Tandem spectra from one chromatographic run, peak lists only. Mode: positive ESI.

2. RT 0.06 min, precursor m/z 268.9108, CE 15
132.905|38 134.904|77 139.009|54 139.868|48 143.972|46 148.923|60 149.821|52 149.910|80 150.916|77 168.079|67 168.924|73 169.203|65 181.133|98 183.939|81 192.871|50 210.883|83 210.926|62 210.988|42 211.885|38 220.785|100 240.191|52 249.966|67

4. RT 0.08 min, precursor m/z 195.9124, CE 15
118.922|30 120.953|100 152.917|54 156.044|36 156.963|30

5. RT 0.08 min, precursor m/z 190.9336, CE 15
100.932|47 107.049|69 110.072|100 131.920|52 135.045|28 143.865|60 152.065|29 153.825|55

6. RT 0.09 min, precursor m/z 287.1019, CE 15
132.906|10 144.931|7 171.893|10 192.871|8 192.917|7 208.949|7 209.873|100 209.996|10 210.880|25 211.868|12 212.866|6 227.882|24 228.890|12 229.872|28 229.881|8 230.878|7 230.884|7 231.826|11 231.861|7 250.905|16 256.120|5 287.099|7

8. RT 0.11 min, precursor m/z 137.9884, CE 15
101.398|97 105.925|89 111.435|43 118.840|70 120.530|70 121.596|41 123.832|59 124.228|43 127.273|92 132.726|100 133.736|86

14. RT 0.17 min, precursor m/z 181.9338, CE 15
100.956|47 113.041|97 127.054|49 133.067|100 153.068|50

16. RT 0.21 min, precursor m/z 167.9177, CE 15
112.957|100

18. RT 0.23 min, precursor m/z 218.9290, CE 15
118.923|48 133.913|100 136.931|23 137.985|60 139.870|31 151.923|16 158.938|20 172.070|17 177.054|16 201.049|31

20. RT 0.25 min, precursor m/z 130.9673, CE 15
102.016|57 106.106|100 120.930|47 126.100|80 126.869|76

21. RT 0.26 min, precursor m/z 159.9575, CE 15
104.469|75 118.042|100 118.065|37 129.520|41 144.482|46 155.811|59

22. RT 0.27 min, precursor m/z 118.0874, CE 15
111.056|100

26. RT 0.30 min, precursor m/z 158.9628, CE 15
109.484|41 120.101|76 121.360|27 123.269|45 126.576|35 133.068|29 135.391|27 135.855|37 137.614|100 138.640|82 149.764|43

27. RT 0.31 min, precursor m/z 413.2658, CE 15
219.926|43 233.861|87 245.795|50 247.845|52 249.836|91 297.881|50 301.148|43 311.795|93 311.838|87 320.807|50 332.851|46 334.801|50 336.278|54 336.844|65 338.808|50 342.794|43 344.868|70 349.661|74 354.798|100 372.383|50 388.397|65 413.265|65

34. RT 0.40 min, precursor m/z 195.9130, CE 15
118.918|100 120.877|62 135.894|62 136.933|62 140.957|62 157.051|62 168.107|66

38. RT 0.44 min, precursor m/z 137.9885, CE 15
119.110|100 124.120|89 134.993|38 135.135|67

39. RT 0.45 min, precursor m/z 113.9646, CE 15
105.906|100 111.376|85

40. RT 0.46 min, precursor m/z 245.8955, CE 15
106.929|6 126.876|5 131.138|8 132.902|34 132.906|36 134.902|5 138.918|5 144.053|7 148.922|10 149.904|24 149.908|100 150.066|5 162.947|7 167.918|49 168.927|6 185.948|5 190.870|14 190.935|31 192.913|7 198.933|9 215.788|7 243.828|5

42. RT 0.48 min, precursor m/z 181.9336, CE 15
101.961|66 134.016|76 143.870|55 152.872|79 155.120|100 170.081|62 171.078|72

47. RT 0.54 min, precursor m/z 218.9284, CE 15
108.966|26 109.965|89 110.020|24 116.915|20 127.974|22 128.971|23 138.975|40 140.918|100 142.973|20 144.972|25 147.093|19 152.932|44 152.937|29 154.970|29 156.915|44 158.932|53 162.895|36 162.936|20 168.028|23 182.964|74 185.912|52 217.094|23

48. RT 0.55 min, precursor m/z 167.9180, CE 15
101.020|100 103.018|21 108.941|25 114.981|30 116.932|17 126.955|44 129.016|43 130.936|20 142.174|20 155.905|21

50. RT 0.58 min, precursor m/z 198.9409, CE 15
100.956|43 101.955|30 102.942|15 102.958|13 110.075|15 116.953|16 121.947|18 124.939|13 126.964|21 126.974|42 129.174|23 130.961|21 132.036|28 135.991|22 139.947|20 140.910|14 140.918|100 141.098|15 149.845|12 154.968|15 158.929|32 159.931|12

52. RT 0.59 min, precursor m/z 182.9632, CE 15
112.923|49 114.954|35 118.918|58 124.939|72 134.972|49 134.998|37 139.039|35 139.960|65 143.053|41 143.975|81 144.049|47 154.993|51 165.048|100

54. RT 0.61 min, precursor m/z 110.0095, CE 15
110.073|100

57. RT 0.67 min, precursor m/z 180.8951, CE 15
124.117|100

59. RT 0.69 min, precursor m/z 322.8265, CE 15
116.996|55 134.021|58 135.041|35 136.046|28 166.086|24 170.092|32 176.045|46 178.817|28 180.904|42 193.015|41 196.877|32 214.847|34 220.856|34 228.071|66 232.022|31 246.005|32 252.015|31 257.021|100 261.061|50 275.023|38 280.032|53 311.087|35

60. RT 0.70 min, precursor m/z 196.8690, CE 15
110.072|100 136.036|26 138.050|52 152.016|48 161.963|23

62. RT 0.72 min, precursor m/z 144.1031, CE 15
102.056|2 144.103|100

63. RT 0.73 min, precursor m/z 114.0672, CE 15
103.848|54 114.069|100

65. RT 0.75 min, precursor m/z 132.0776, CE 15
118.288|100

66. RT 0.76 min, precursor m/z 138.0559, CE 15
110.062|13 121.040|34 121.044|45 123.055|16 138.058|100

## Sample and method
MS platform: Waters SYNAPT G2-S
